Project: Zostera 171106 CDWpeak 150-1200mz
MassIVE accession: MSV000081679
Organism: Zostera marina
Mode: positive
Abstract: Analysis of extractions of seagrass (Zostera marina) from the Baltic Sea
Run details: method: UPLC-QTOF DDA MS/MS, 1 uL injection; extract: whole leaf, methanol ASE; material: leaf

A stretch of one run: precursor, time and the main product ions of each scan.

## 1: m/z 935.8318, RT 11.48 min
```text
271.1276 ... 23
283.2602 ... 457
283.2702 ... 149
284.2678 ... 136
311.2970 ... 999
312.2844 ... 46
312.3019 ... 144
369.3760 ... 21
379.1952 ... 45
391.1741 ... 36
491.2931 ... 34
504.6592 ... 25
536.4830 ... 23
615.2449 ... 25
656.4894 ... 27
657.3486 ... 23
659.3759 ... 25
660.6649 ... 57
681.3561 ... 54
682.3633 ... 51
702.4584 ... 27
705.4422 ... 21
```

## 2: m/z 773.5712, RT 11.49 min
```text
195.0919 ... 455
195.0984 ... 999
235.1276 ... 245
262.2551 ... 376
267.0010 ... 414
279.1899 ... 226
297.0728 ... 263
341.0435 ... 452
405.2303 ... 282
406.2621 ... 320
467.3751 ... 538
467.3938 ... 386
468.3837 ... 414
476.2923 ... 583
485.3143 ... 367
489.3535 ... 924
489.3669 ... 524
490.3698 ... 452
495.4087 ... 583
503.3729 ... 348
507.5235 ... 545
517.3773 ... 940
518.3972 ... 545
520.4412 ... 348
551.0445 ... 235
579.4911 ... 292
579.5306 ... 423
579.5462 ... 470
579.5767 ... 583
601.5085 ... 398
601.5340 ... 865
632.4654 ... 386
643.6014 ... 442
692.4949 ... 235
705.6100 ... 235
773.5673 ... 555
```

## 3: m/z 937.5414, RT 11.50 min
```text
183.1683 ... 200
269.0455 ... 218
283.2653 ... 718
284.2586 ... 454
311.2873 ... 373
311.3017 ... 354
312.2838 ... 191
312.2918 ... 404
312.3062 ... 764
313.2976 ... 445
406.2726 ... 218
411.3578 ... 336
419.3221 ... 291
497.3010 ... 473
520.3977 ... 300
541.2316 ... 263
555.3617 ... 209
562.3811 ... 209
563.2368 ... 236
573.2550 ... 300
583.9200 ... 218
588.2536 ... 300
659.3638 ... 636
659.4214 ... 209
660.3508 ... 200
681.3347 ... 999
681.3693 ... 782
682.3303 ... 327
682.3526 ... 412
682.5956 ... 227
757.8181 ... 300
771.0771 ... 245
774.5483 ... 291
776.5490 ... 282
776.6475 ... 200
777.5154 ... 227
```

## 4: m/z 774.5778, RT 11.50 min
```text
181.0725 ... 195
182.0842 ... 202
195.0969 ... 592
196.0978 ... 225
198.1043 ... 210
223.0710 ... 202
266.7596 ... 217
267.0237 ... 300
299.2240 ... 255
310.3111 ... 217
341.0260 ... 555
355.0929 ... 397
356.0854 ... 300
419.3314 ... 195
420.8589 ... 195
425.3279 ... 210
489.3513 ... 480
489.3711 ... 999
490.3401 ... 562
517.3884 ... 928
517.4070 ... 337
518.3495 ... 367
518.3972 ... 387
559.4444 ... 225
579.5437 ... 232
579.5684 ... 262
580.5612 ... 847
601.5291 ... 352
601.5481 ... 505
603.5449 ... 270
603.8869 ... 307
606.4319 ... 210
607.5720 ... 202
731.3615 ... 525
774.5668 ... 232
774.5815 ... 584
```

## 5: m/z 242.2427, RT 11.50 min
```text
162.9386 ... 720
178.0896 ... 720
186.2208 ... 760
200.2394 ... 879
204.1008 ... 999
223.1503 ... 999
```

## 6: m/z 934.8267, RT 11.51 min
```text
283.2629 ... 394
284.2557 ... 26
284.2679 ... 42
284.2808 ... 43
311.2952 ... 999
312.2986 ... 228
423.2052 ... 22
606.2439 ... 26
659.3776 ... 32
681.3422 ... 46
681.3924 ... 22
775.5228 ... 23
775.5566 ... 33
```

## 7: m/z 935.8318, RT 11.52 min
```text
251.0605 ... 28
283.2644 ... 510
284.2589 ... 93
305.3820 ... 22
311.2945 ... 999
311.8035 ... 22
312.1023 ... 41
312.2989 ... 220
396.4516 ... 22
405.3031 ... 41
405.3995 ... 49
447.3672 ... 26
519.3029 ... 54
555.2006 ... 22
591.4387 ... 24
659.3628 ... 80
659.4011 ... 50
681.3484 ... 78
682.3302 ... 25
682.3557 ... 29
775.5722 ... 26
822.8977 ... 36
```

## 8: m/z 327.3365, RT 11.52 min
```text
289.1692 ... 874
320.1089 ... 999
320.2589 ... 731
```

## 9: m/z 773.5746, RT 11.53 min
```text
167.1416 ... 167
195.1036 ... 257
260.9883 ... 187
281.0480 ... 173
364.2401 ... 215
408.1888 ... 167
430.0967 ... 396
438.3589 ... 173
474.3893 ... 194
489.3506 ... 700
489.3633 ... 770
490.3594 ... 396
504.4043 ... 180
509.3701 ... 222
509.8468 ... 180
512.2693 ... 167
517.3934 ... 999
518.3599 ... 271
518.3938 ... 943
519.3573 ... 167
519.4325 ... 208
520.0547 ... 208
531.0905 ... 291
531.3884 ... 180
546.4274 ... 222
551.5288 ... 208
581.5478 ... 180
601.5050 ... 402
602.5209 ... 368
603.5073 ... 185
604.5511 ... 201
617.5420 ... 187
620.3199 ... 167
703.4747 ... 187
705.6553 ... 305
773.5807 ... 562
```

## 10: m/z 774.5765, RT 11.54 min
```text
195.0975 ... 134
265.1649 ... 94
283.0594 ... 87
324.2213 ... 83
325.2091 ... 105
362.9060 ... 101
393.1950 ... 138
401.2831 ... 101
415.7267 ... 87
421.2898 ... 112
458.8282 ... 87
461.3141 ... 112
461.3271 ... 87
462.3217 ... 94
478.3940 ... 94
489.3651 ... 999
489.3961 ... 87
490.3596 ... 344
517.3765 ... 282
517.3950 ... 152
519.4136 ... 156
533.4889 ... 98
575.4316 ... 119
578.8890 ... 112
579.5236 ... 434
579.5516 ... 156
580.0699 ... 87
580.5320 ... 145
580.5681 ... 87
601.3370 ... 130
601.5354 ... 378
601.8028 ... 87
602.5261 ... 257
629.3669 ... 119
664.4416 ... 80
755.4999 ... 105
```

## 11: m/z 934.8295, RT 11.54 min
```text
283.2612 ... 419
283.2740 ... 116
284.2666 ... 63
311.2973 ... 999
312.2791 ... 33
312.2973 ... 210
389.2748 ... 22
393.1861 ... 20
561.3788 ... 24
572.2391 ... 36
593.3864 ... 29
681.3350 ... 22
681.3682 ... 96
682.3708 ... 40
```

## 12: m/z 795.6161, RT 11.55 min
```text
155.1137 ... 441
253.2818 ... 279
281.1190 ... 396
282.2867 ... 396
283.1047 ... 308
283.2493 ... 338
314.2737 ... 279
335.2243 ... 720
339.3339 ... 264
357.3647 ... 353
393.2228 ... 308
415.3056 ... 353
438.4754 ... 308
449.3552 ... 308
497.3271 ... 323
510.3383 ... 279
519.2912 ... 999
558.4669 ... 264
606.5273 ... 367
676.4905 ... 455
677.5807 ... 411
679.4355 ... 323
696.1009 ... 294
709.7618 ... 279
748.5720 ... 264
786.4141 ... 279
```

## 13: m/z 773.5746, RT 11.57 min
```text
195.0903 ... 121
195.0986 ... 190
221.2317 ... 121
239.2245 ... 150
239.2437 ... 144
257.2516 ... 139
283.2711 ... 133
293.1820 ... 144
293.9370 ... 121
307.1690 ... 127
321.2096 ... 121
353.2789 ... 139
375.2892 ... 173
419.2934 ... 139
456.1764 ... 144
467.3802 ... 236
476.3362 ... 190
489.3518 ... 785
489.3744 ... 127
490.3777 ... 277
517.3934 ... 999
519.2843 ... 121
544.3702 ... 127
579.5337 ... 121
587.4606 ... 139
594.3701 ... 127
601.4980 ... 141
601.5260 ... 317
602.5092 ... 283
603.5206 ... 127
607.4073 ... 162
630.2267 ... 167
644.5475 ... 156
661.4572 ... 150
733.5991 ... 248
758.5669 ... 144
```

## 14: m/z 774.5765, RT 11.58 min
```text
181.0876 ... 74
195.0916 ... 195
195.1005 ... 321
223.1261 ... 60
239.2405 ... 83
293.1322 ... 63
306.2613 ... 66
309.1980 ... 68
321.0020 ... 83
377.2736 ... 68
378.2609 ... 66
428.3900 ... 108
455.3473 ... 66
475.3539 ... 83
489.3548 ... 999
490.3614 ... 349
503.3545 ... 105
503.3810 ... 208
517.3843 ... 172
517.4084 ... 336
518.3966 ... 83
525.8486 ... 71
551.5123 ... 66
579.5428 ... 270
580.6281 ... 68
602.4960 ... 63
602.5341 ... 157
603.4018 ... 68
603.7749 ... 66
605.4750 ... 63
645.0571 ... 151
673.6036 ... 68
683.3866 ... 94
710.4572 ... 80
756.4893 ... 77
757.5117 ... 63
```

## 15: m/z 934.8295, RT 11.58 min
```text
239.0917 ... 25
251.1236 ... 21
283.2435 ... 21
283.2644 ... 527
284.2583 ... 37
284.2708 ... 80
310.2948 ... 21
311.2968 ... 999
312.2952 ... 262
312.3116 ... 38
313.2858 ... 36
478.3404 ... 28
531.3074 ... 27
681.3320 ... 51
681.3708 ... 35
897.7485 ... 21
```

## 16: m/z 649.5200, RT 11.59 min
```text
169.0478 ... 239
194.1211 ... 182
240.1219 ... 223
266.2887 ... 149
283.1954 ... 157
306.1288 ... 157
321.2546 ... 149
352.1835 ... 149
372.3054 ... 149
394.3797 ... 149
427.3041 ... 231
435.3046 ... 182
453.1354 ... 223
464.0998 ... 198
482.2322 ... 330
495.2222 ... 190
504.4258 ... 149
507.4254 ... 149
551.9738 ... 173
588.4537 ... 165
594.9381 ... 215
604.4234 ... 157
607.3577 ... 487
607.5039 ... 165
610.5150 ... 149
613.4641 ... 207
615.3102 ... 173
627.4321 ... 289
641.5766 ... 165
649.5244 ... 999
```

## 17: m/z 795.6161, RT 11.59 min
```text
191.9481 ... 648
225.0602 ... 486
335.2556 ... 513
374.1863 ... 486
395.3213 ... 513
406.2994 ... 513
406.9675 ... 621
421.1751 ... 621
443.3000 ... 513
470.9767 ... 999
506.5719 ... 486
512.4445 ... 486
515.3478 ... 540
519.2797 ... 486
519.4094 ... 540
542.6489 ... 648
556.3663 ... 567
602.5624 ... 486
642.4979 ... 513
675.6328 ... 567
696.7744 ... 540
752.2402 ... 621
755.3725 ... 648
755.6899 ... 648
758.4766 ... 567
781.5433 ... 810
795.6131 ... 950
```

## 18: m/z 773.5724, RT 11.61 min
```text
195.0992 ... 349
233.1543 ... 114
239.0789 ... 191
239.2325 ... 97
279.2092 ... 207
287.1707 ... 170
348.2769 ... 105
388.8466 ... 110
391.2773 ... 146
455.0211 ... 324
467.4030 ... 114
468.4075 ... 211
489.3387 ... 205
489.3647 ... 999
490.3544 ... 280
491.3713 ... 166
510.4109 ... 118
517.3882 ... 482
517.4201 ... 97
518.3789 ... 120
518.3978 ... 158
532.4967 ... 150
534.3914 ... 105
538.4936 ... 114
543.2994 ... 101
561.4426 ... 207
579.5361 ... 150
580.5449 ... 101
580.5703 ... 97
581.5349 ... 101
595.5605 ... 93
601.5175 ... 405
603.5139 ... 93
651.9587 ... 142
677.8478 ... 166
773.5609 ... 93
```

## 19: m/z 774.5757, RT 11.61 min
```text
172.1307 ... 181
183.0635 ... 156
195.1014 ... 901
196.0988 ... 286
219.8274 ... 143
227.1228 ... 143
391.2131 ... 149
419.3165 ... 249
447.3311 ... 280
467.3803 ... 268
482.1881 ... 149
485.4188 ... 268
489.3475 ... 999
489.3749 ... 297
490.3617 ... 149
491.3510 ... 156
495.4306 ... 149
496.4049 ... 131
505.6902 ... 149
517.3947 ... 691
518.3986 ... 448
519.3418 ... 230
519.3605 ... 162
523.6888 ... 268
559.4294 ... 131
575.4556 ... 131
579.5173 ... 205
579.5458 ... 398
580.5572 ... 355
602.5002 ... 305
602.5303 ... 187
616.5198 ... 156
629.5447 ... 168
630.1386 ... 236
648.9596 ... 156
731.9789 ... 168
```

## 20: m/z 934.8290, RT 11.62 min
```text
283.2638 ... 567
284.2642 ... 70
291.1531 ... 20
311.2955 ... 999
311.3214 ... 25
312.2992 ... 156
313.2830 ... 21
367.3765 ... 20
489.4008 ... 35
572.2199 ... 22
639.0932 ... 21
681.3838 ... 48
683.3763 ... 29
```

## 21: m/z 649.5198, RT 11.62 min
```text
156.1766 ... 571
238.1370 ... 476
264.2577 ... 452
278.2230 ... 452
295.1976 ... 999
379.2017 ... 452
393.1947 ... 523
394.3242 ... 500
398.2653 ... 476
485.3470 ... 571
495.3839 ... 571
514.3431 ... 500
517.3798 ... 428
518.4496 ... 761
533.3865 ... 452
592.4249 ... 452
634.6465 ... 452
```

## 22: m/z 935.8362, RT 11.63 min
```text
283.2630 ... 292
284.2592 ... 76
311.2973 ... 999
312.2865 ... 48
312.2997 ... 138
312.3111 ... 41
457.6563 ... 26
659.3206 ... 31
659.3871 ... 26
681.3237 ... 26
681.3592 ... 21
681.3854 ... 30
```

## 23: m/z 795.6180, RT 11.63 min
```text
195.1046 ... 339
217.0545 ... 829
290.2717 ... 415
292.1851 ... 339
307.1567 ... 377
309.1279 ... 396
329.1726 ... 697
376.1832 ... 339
413.3009 ... 358
423.9627 ... 339
440.3062 ... 339
454.4671 ... 452
518.3547 ... 528
519.3108 ... 339
520.3116 ... 377
522.4415 ... 358
529.4780 ... 434
530.4382 ... 999
568.2048 ... 528
569.4165 ... 490
625.5353 ... 339
681.4688 ... 358
714.2520 ... 339
736.6472 ... 660
775.0373 ... 339
789.0934 ... 490
```

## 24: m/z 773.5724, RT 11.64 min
```text
155.1084 ... 95
195.0923 ... 71
195.1019 ... 209
247.2442 ... 157
296.6927 ... 69
326.9680 ... 79
330.1854 ... 85
435.3513 ... 72
459.0988 ... 79
459.3089 ... 72
468.3521 ... 69
472.5739 ... 85
488.9156 ... 85
489.3482 ... 368
489.3667 ... 999
490.3598 ... 479
495.3462 ... 108
496.3951 ... 79
504.3740 ... 72
504.4534 ... 89
517.3958 ... 580
518.3936 ... 206
518.4168 ... 98
526.1260 ... 108
542.7083 ... 79
565.5251 ... 75
579.5395 ... 322
593.5510 ... 125
601.4993 ... 121
601.5328 ... 79
602.5361 ... 415
613.3828 ... 89
615.5505 ... 118
683.6778 ... 82
705.6581 ... 79
761.4936 ... 131
```

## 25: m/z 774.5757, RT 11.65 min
```text
156.0993 ... 105
195.0810 ... 148
195.0955 ... 406
195.1055 ... 166
195.1122 ... 144
223.0956 ... 131
267.2687 ... 183
363.2163 ... 96
434.3136 ... 223
435.2706 ... 196
448.8073 ... 144
471.3273 ... 214
475.3677 ... 161
489.0125 ... 109
489.3632 ... 999
490.3529 ... 589
495.4203 ... 105
505.4286 ... 105
517.3892 ... 476
517.4182 ... 231
520.2546 ... 105
520.7225 ... 100
521.2894 ... 107
521.3056 ... 184
574.4031 ... 113
579.5133 ... 122
579.5443 ... 122
593.5665 ... 109
602.5300 ... 109
605.3953 ... 118
656.2539 ... 122
673.5549 ... 174
705.5505 ... 100
723.7244 ... 105
760.0425 ... 109
768.5618 ... 105
```

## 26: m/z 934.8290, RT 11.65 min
```text
283.2631 ... 215
284.2726 ... 59
311.2965 ... 999
312.2949 ... 83
312.3054 ... 116
562.3791 ... 25
681.3489 ... 37
682.3482 ... 20
765.4720 ... 28
```

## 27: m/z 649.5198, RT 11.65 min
```text
166.0155 ... 241
181.1115 ... 482
221.0806 ... 207
263.1273 ... 207
279.2189 ... 207
284.2957 ... 207
294.3205 ... 218
308.2177 ... 333
332.2675 ... 207
340.3468 ... 333
342.1872 ... 390
370.3718 ... 609
393.1809 ... 230
398.2547 ... 218
420.2814 ... 207
439.3426 ... 264
472.3402 ... 252
481.3597 ... 230
500.4294 ... 218
517.4688 ... 413
518.3124 ... 218
567.4757 ... 298
612.5246 ... 207
632.1017 ... 230
632.6389 ... 218
633.4283 ... 252
634.6570 ... 298
649.5229 ... 999
```

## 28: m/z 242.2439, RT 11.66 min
```text
186.2270 ... 999
203.0322 ... 725
203.0599 ... 353
203.9789 ... 451
205.0768 ... 392
```

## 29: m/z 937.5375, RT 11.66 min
```text
226.1124 ... 197
262.2393 ... 260
277.1745 ... 225
283.2617 ... 753
284.2753 ... 900
285.2736 ... 169
297.2928 ... 443
298.1813 ... 183
311.2995 ... 999
312.3094 ... 421
313.2931 ... 169
333.8453 ... 190
343.1211 ... 176
370.0646 ... 155
377.8282 ... 155
379.1778 ... 155
405.1570 ... 331
405.2156 ... 183
407.1299 ... 260
539.3640 ... 155
564.3879 ... 162
592.4060 ... 197
609.2970 ... 274
620.4504 ... 169
659.3624 ... 309
663.4370 ... 239
676.6313 ... 155
681.3400 ... 851
681.3657 ... 894
681.3876 ... 308
682.3514 ... 443
683.3878 ... 169
683.4105 ... 355
729.5584 ... 253
757.6570 ... 190
860.6992 ... 155
```

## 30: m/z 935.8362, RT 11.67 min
```text
195.0534 ... 51
229.1107 ... 24
283.2639 ... 538
284.2634 ... 39
284.2723 ... 107
311.2982 ... 999
312.2813 ... 45
312.3004 ... 361
313.2997 ... 25
351.1176 ... 22
423.2044 ... 20
547.3588 ... 37
547.3998 ... 22
557.1758 ... 40
631.4642 ... 23
659.3484 ... 29
659.3753 ... 60
681.3210 ... 45
681.3598 ... 25
681.3786 ... 37
682.3355 ... 30
933.9785 ... 22
```

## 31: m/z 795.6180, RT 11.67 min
```text
255.9407 ... 382
293.2046 ... 490
421.2713 ... 563
509.4208 ... 327
510.3940 ... 400
519.3105 ... 999
558.4638 ... 327
577.8837 ... 400
624.3558 ... 327
662.1142 ... 708
681.4797 ... 345
710.4213 ... 382
755.6410 ... 363
```

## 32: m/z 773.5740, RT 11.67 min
```text
165.1581 ... 126
195.1016 ... 462
196.0938 ... 111
266.9092 ... 86
291.1924 ... 120
307.2762 ... 191
379.3218 ... 166
447.3139 ... 99
467.3712 ... 148
467.3927 ... 111
489.3490 ... 999
489.3752 ... 122
490.3564 ... 142
490.3772 ... 139
491.3647 ... 142
503.3537 ... 92
517.3881 ... 268
517.4057 ... 172
517.4289 ... 86
517.9822 ... 86
518.3770 ... 138
518.3962 ... 145
566.4926 ... 102
573.0743 ... 86
579.5286 ... 274
580.5569 ... 222
581.5270 ... 83
587.4789 ... 89
601.5308 ... 295
601.6133 ... 102
601.8647 ... 200
622.5980 ... 86
628.5840 ... 102
637.8498 ... 108
658.9619 ... 111
662.6709 ... 92
```

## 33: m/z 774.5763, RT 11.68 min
```text
185.0410 ... 87
195.1028 ... 749
265.1342 ... 153
333.1261 ... 140
357.2073 ... 147
406.3028 ... 143
436.3018 ... 80
461.3484 ... 93
485.4028 ... 130
489.3525 ... 645
489.3722 ... 279
491.3327 ... 80
492.3837 ... 100
495.3051 ... 123
495.4306 ... 233
497.0627 ... 90
498.3199 ... 123
503.3654 ... 273
517.3613 ... 126
517.4001 ... 999
517.7405 ... 83
518.3588 ... 103
518.4031 ... 170
518.4654 ... 93
519.4233 ... 137
521.3137 ... 339
532.4193 ... 130
551.2223 ... 103
579.5486 ... 253
581.5463 ... 203
601.5354 ... 195
602.5372 ... 87
615.5335 ... 90
671.4548 ... 120
676.5228 ... 83
691.5342 ... 93
```

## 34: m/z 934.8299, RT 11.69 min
```text
283.2664 ... 502
284.2744 ... 86
297.2083 ... 41
311.2939 ... 999
312.2984 ... 133
323.1192 ... 23
323.1498 ... 23
323.1595 ... 28
334.8643 ... 21
339.2630 ... 21
361.2592 ... 34
450.9408 ... 27
478.3554 ... 20
505.3195 ... 25
563.3899 ... 26
681.3512 ... 63
775.5403 ... 21
```

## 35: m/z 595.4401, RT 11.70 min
```text
153.1589 ... 375
157.0992 ... 357
159.1242 ... 589
173.1366 ... 339
206.1617 ... 428
237.1633 ... 339
241.1680 ... 339
274.1880 ... 339
287.0359 ... 339
319.2289 ... 357
321.1766 ... 803
327.2113 ... 339
339.2034 ... 410
353.1367 ... 428
376.7281 ... 339
407.3155 ... 999
409.2644 ... 500
420.3020 ... 607
460.2367 ... 339
464.0568 ... 571
468.1646 ... 392
469.2653 ... 714
482.3571 ... 678
493.2734 ... 392
500.6869 ... 714
507.2238 ... 571
527.4652 ... 428
537.5059 ... 321
539.3771 ... 446
551.4131 ... 321
566.3745 ... 357
578.3860 ... 482
```

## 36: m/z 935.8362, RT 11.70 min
```text
265.1954 ... 25
283.2648 ... 417
284.2570 ... 32
284.2674 ... 92
311.2959 ... 999
312.3002 ... 235
393.1828 ... 21
419.3156 ... 24
489.3384 ... 27
519.3151 ... 23
656.1766 ... 21
659.3553 ... 21
681.3508 ... 109
681.4146 ... 24
899.6495 ... 20
```

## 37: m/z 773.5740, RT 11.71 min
```text
181.0835 ... 130
195.0991 ... 821
196.1039 ... 77
197.1114 ... 90
223.1395 ... 161
267.2661 ... 211
300.2885 ... 87
327.1852 ... 130
364.2167 ... 87
375.7642 ... 93
412.2925 ... 112
461.3082 ... 77
467.3628 ... 174
467.3841 ... 178
468.3776 ... 93
489.3516 ... 948
489.3728 ... 999
489.4215 ... 84
490.3623 ... 346
491.3795 ... 136
495.2926 ... 397
495.4067 ... 118
507.2776 ... 77
517.3731 ... 172
517.3936 ... 814
518.3832 ... 387
521.3257 ... 183
522.3358 ... 170
538.3265 ... 99
579.5298 ... 390
580.5403 ... 112
601.5212 ... 291
629.5475 ... 158
644.4285 ... 174
658.1089 ... 81
705.6711 ... 84
```

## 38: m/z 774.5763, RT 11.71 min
```text
195.0981 ... 989
195.1083 ... 328
210.1179 ... 151
240.2573 ... 279
280.1999 ... 159
293.1743 ... 116
338.2467 ... 135
377.4335 ... 232
406.3114 ... 116
460.9947 ... 128
468.3830 ... 290
489.3638 ... 906
489.3913 ... 333
490.3660 ... 631
491.3736 ... 232
491.3941 ... 287
495.3089 ... 213
495.4208 ... 201
517.3937 ... 999
518.3978 ... 488
521.3021 ... 287
521.3238 ... 412
532.3961 ... 155
545.4119 ... 199
572.4758 ... 255
579.5203 ... 263
579.5433 ... 334
579.5624 ... 112
580.5280 ... 337
580.5576 ... 209
601.5220 ... 224
602.5060 ... 167
602.5347 ... 224
661.7177 ... 135
727.5924 ... 128
774.5845 ... 155
```

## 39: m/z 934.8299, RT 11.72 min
```text
283.2650 ... 389
284.2645 ... 59
293.1724 ... 20
311.2957 ... 999
312.2863 ... 38
312.3025 ... 168
353.2092 ... 24
461.3777 ... 22
491.3373 ... 20
659.3821 ... 39
681.3557 ... 23
775.5831 ... 22
```

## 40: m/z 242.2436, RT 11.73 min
```text
158.9651 ... 899
164.2059 ... 624
178.0041 ... 475
185.1209 ... 924
186.2223 ... 999
200.2386 ... 574
203.1139 ... 699
205.0467 ... 449
205.1825 ... 699
242.2460 ... 475
```
